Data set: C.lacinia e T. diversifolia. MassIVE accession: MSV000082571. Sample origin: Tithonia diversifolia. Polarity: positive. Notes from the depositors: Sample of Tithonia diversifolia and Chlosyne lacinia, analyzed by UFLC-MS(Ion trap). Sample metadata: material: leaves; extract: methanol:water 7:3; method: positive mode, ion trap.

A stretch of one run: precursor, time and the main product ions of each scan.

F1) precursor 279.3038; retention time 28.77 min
149.094:46 167.205:2 187.117:2 195.117:2 201.091:19 204.804:2 205.140:17 219.128:100 250.243:5 261.225:3

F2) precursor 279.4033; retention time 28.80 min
149.085:36 201.064:17 203.148:11 204.075:20 204.811:3 205.103:10 219.156:100 223.148:1 233.211:2 261.211:8

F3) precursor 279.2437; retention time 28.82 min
149.132:46 201.212:14 205.127:10 215.084:1 219.108:100 223.058:3 243.179:2

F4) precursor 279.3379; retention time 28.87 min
149.133:60 166.179:2 185.117:3 201.099:17 204.920:5 211.242:4 219.132:100 220.117:4 237.179:3 255.180:3

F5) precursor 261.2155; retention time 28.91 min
183.117:9 187.242:8 201.162:26 203.187:17 215.199:100 217.209:13 225.225:22 233.183:8 234.273:9 243.149:68

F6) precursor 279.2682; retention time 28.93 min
149.096:43 187.054:3 201.144:32 205.162:15 215.156:3 219.121:100 220.961:6 237.117:4 243.242:5

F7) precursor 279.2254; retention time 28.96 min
149.081:33 193.992:3 199.242:3 201.140:24 204.796:5 205.087:20 219.133:100 222.180:8 243.117:5 261.179:4

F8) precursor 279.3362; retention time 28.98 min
149.135:32 189.118:1 191.148:4 197.054:3 201.080:13 205.126:10 215.022:1 219.135:100 223.179:2

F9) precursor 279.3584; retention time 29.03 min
149.082:21 163.148:3 167.108:2 194.204:3 201.131:16 205.111:25 215.179:2 219.122:100 221.148:2 251.047:3

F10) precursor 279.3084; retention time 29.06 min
149.093:41 187.180:6 191.086:2 201.141:15 205.140:19 211.117:1 215.273:3 219.116:100 223.148:2 261.198:4

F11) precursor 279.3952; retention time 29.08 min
149.125:59 170.148:2 201.095:11 205.104:28 219.129:100 220.109:7 223.179:3 232.960:3 243.273:5 263.054:7

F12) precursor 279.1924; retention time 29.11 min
149.123:28 167.176:2 201.108:21 205.172:14 219.140:100 256.025:1

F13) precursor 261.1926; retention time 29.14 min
159.148:13 197.169:22 199.139:32 201.133:43 203.232:27 215.201:64 219.225:15 225.117:28 242.211:17 243.193:100

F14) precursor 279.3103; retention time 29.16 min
149.138:75 201.030:15 205.000:16 205.167:8 219.128:100 243.179:10 251.086:11

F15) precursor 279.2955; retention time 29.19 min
149.123:38 199.179:3 201.201:9 205.168:14 219.154:100 223.149:2 232.992:3 233.249:3 243.117:1 261.276:2

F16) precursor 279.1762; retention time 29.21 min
149.115:12 191.242:1 201.151:21 205.184:19 219.114:100 228.773:1 249.746:1

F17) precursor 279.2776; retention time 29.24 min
149.158:32 201.088:19 205.159:11 219.105:100 223.023:2 225.242:2 261.118:2

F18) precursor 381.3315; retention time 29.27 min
181.198:35 187.180:22 197.146:28 201.118:22 215.153:45 225.192:26 243.185:69 257.253:21 261.173:100 275.203:31

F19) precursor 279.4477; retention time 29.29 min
133.148:2 149.104:26 201.128:21 205.169:6 215.055:3 219.127:100 223.149:6 233.023:7 239.086:1 243.298:5

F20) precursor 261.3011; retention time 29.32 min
147.180:17 171.148:28 183.179:11 199.148:7 201.086:19 203.169:24 205.086:11 215.207:35 225.086:24 243.203:100

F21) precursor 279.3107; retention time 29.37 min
149.114:46 201.109:11 205.114:4 219.155:100 223.108:4

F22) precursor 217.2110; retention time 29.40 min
162.179:94 170.211:54 175.046:94 198.148:100 201.148:55

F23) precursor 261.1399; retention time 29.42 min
137.117:10 151.148:16 153.148:12 197.211:12 199.211:16 201.245:22 203.127:25 215.183:97 225.117:16 243.188:100

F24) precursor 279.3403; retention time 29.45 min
149.047:30 172.992:11 191.116:4 201.197:34 205.093:32 215.180:8 219.078:100 222.273:7 261.211:13

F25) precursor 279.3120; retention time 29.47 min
149.098:34 167.023:4 187.054:2 201.098:13 205.089:6 208.242:4 219.161:100 222.273:3 263.273:5

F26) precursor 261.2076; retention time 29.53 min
159.086:7 163.179:2 165.148:3 187.055:7 197.109:2 199.150:6 201.118:4 203.117:8 215.153:52 243.169:100

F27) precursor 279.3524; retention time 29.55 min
149.124:22 187.179:4 201.182:6 205.132:13 205.258:1 215.117:6 219.121:100 263.117:2

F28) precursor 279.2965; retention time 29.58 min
149.106:51 167.180:3 173.148:3 201.075:19 201.250:4 205.035:5 219.147:100 242.304:2 251.211:6 261.217:3

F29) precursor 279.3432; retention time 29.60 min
110.148:3 149.126:38 201.111:19 205.094:12 215.180:1 219.104:100 220.080:12 223.148:2 233.180:3 250.995:9

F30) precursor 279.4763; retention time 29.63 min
133.117:8 149.064:43 167.117:5 197.187:6 201.032:18 201.208:5 205.082:13 219.094:100 237.210:2 261.201:8

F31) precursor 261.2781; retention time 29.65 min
169.180:9 173.148:13 187.242:16 197.054:9 201.157:20 215.195:53 219.179:6 243.140:100 243.295:10 244.117:9

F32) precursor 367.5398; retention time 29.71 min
139.160:7 209.220:8 223.212:17 237.268:16 251.226:22 265.277:22 279.289:19 293.285:18 307.319:7 349.349:100

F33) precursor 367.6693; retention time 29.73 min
139.135:11 223.198:21 237.216:17 251.258:33 265.269:38 279.245:18 293.286:17 307.341:12 331.384:8 349.359:100

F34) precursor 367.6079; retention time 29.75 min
139.161:7 209.187:11 223.184:13 237.209:20 251.251:22 265.274:22 279.249:20 293.289:20 307.307:12 349.370:100

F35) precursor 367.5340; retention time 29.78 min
139.151:12 195.170:10 223.215:31 237.201:33 251.301:19 265.266:41 279.272:32 293.322:12 307.291:16 349.368:100

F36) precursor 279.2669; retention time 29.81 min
149.139:48 167.208:2 192.930:3 201.049:16 205.114:16 219.095:100 223.144:4 237.898:1 255.961:4

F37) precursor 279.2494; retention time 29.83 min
119.148:2 149.139:31 167.086:9 201.024:11 205.106:7 218.808:9 219.115:100 235.148:6 254.835:1 261.272:2

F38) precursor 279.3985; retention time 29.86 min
129.117:1 149.142:31 187.148:1 201.122:8 205.187:15 209.211:2 219.106:100 220.271:4 233.023:4 238.148:2

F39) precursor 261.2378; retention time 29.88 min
135.117:23 173.172:42 199.176:26 201.197:32 203.130:19 215.207:91 219.054:21 225.248:25 233.151:36 243.147:100

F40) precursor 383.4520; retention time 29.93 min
165.161:100 177.208:56 189.215:99 203.191:86 207.212:75 217.175:48 245.210:46 275.248:64 315.286:45 327.305:77

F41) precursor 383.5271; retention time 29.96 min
165.165:39 179.160:29 189.231:44 201.114:34 207.223:97 275.187:100 289.266:49 303.243:27 315.279:42 327.284:70

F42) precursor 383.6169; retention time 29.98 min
147.178:54 165.117:54 189.199:100 203.132:41 205.088:41 207.180:66 217.141:69 219.260:44 275.260:65 327.289:49

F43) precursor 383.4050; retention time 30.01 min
147.186:43 165.185:37 191.205:32 207.199:91 217.165:36 219.231:27 245.117:32 275.191:49 281.299:35 327.298:100

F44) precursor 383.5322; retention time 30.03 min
165.149:41 183.168:14 189.215:29 207.231:20 241.211:16 245.188:24 275.296:19 289.262:16 327.319:100 341.151:18

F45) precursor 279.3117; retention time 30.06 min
149.095:35 191.117:1 201.116:20 205.160:23 219.113:100 220.117:3 238.049:8

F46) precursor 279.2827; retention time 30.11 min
149.114:50 163.148:7 187.117:2 201.120:14 205.088:13 219.124:100 256.023:1 261.211:12

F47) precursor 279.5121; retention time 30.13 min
149.131:39 169.148:6 201.125:7 205.057:17 205.240:6 219.118:100 219.266:8 220.211:2 223.086:6 261.242:2

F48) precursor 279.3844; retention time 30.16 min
149.137:24 191.054:2 201.073:20 204.780:3 205.116:21 215.139:5 219.162:100 251.116:2

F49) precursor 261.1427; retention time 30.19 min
123.054:7 169.147:7 171.202:11 173.176:14 175.148:14 203.210:9 215.092:12 225.132:16 233.236:40 243.142:100

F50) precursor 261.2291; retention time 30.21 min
145.179:15 173.184:21 183.179:8 197.211:6 199.180:6 201.121:57 215.186:91 217.209:6 242.242:18 243.151:100

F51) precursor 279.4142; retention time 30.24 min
149.156:16 166.805:1 167.204:3 195.211:1 201.073:10 205.098:12 219.141:100

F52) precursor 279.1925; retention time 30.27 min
149.189:33 173.065:3 190.026:2 201.121:22 205.143:25 215.211:2 219.108:100 225.148:2 251.055:6 261.094:7

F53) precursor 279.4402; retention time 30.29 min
149.137:39 201.116:40 205.123:48 219.101:100 221.180:4

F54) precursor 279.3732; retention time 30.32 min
149.129:28 163.148:2 194.023:1 201.128:21 205.079:6 219.134:100 221.148:3 223.054:3 251.180:3

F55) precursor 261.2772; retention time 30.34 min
155.179:8 159.179:17 171.148:3 181.179:9 201.104:19 203.178:4 205.187:9 215.168:72 240.211:35 243.231:100

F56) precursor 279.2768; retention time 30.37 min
149.109:31 201.127:19 204.865:5 205.169:3 219.131:100

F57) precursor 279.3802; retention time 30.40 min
149.136:28 183.086:6 201.145:24 205.167:12 215.211:3 219.140:100 220.117:4 223.133:8 260.992:4 262.273:4

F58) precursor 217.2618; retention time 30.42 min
69.396:24 81.179:100 147.274:41 170.742:58 172.049:11 174.086:95 174.990:10

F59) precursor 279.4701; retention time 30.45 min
149.128:54 183.148:7 201.120:30 204.993:28 205.199:39 219.144:100 220.117:4 223.188:5 243.211:8 261.273:2

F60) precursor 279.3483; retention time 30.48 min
149.096:40 159.149:2 167.180:7 187.148:4 201.078:30 201.206:3 205.173:22 208.148:5 219.121:100 261.180:4
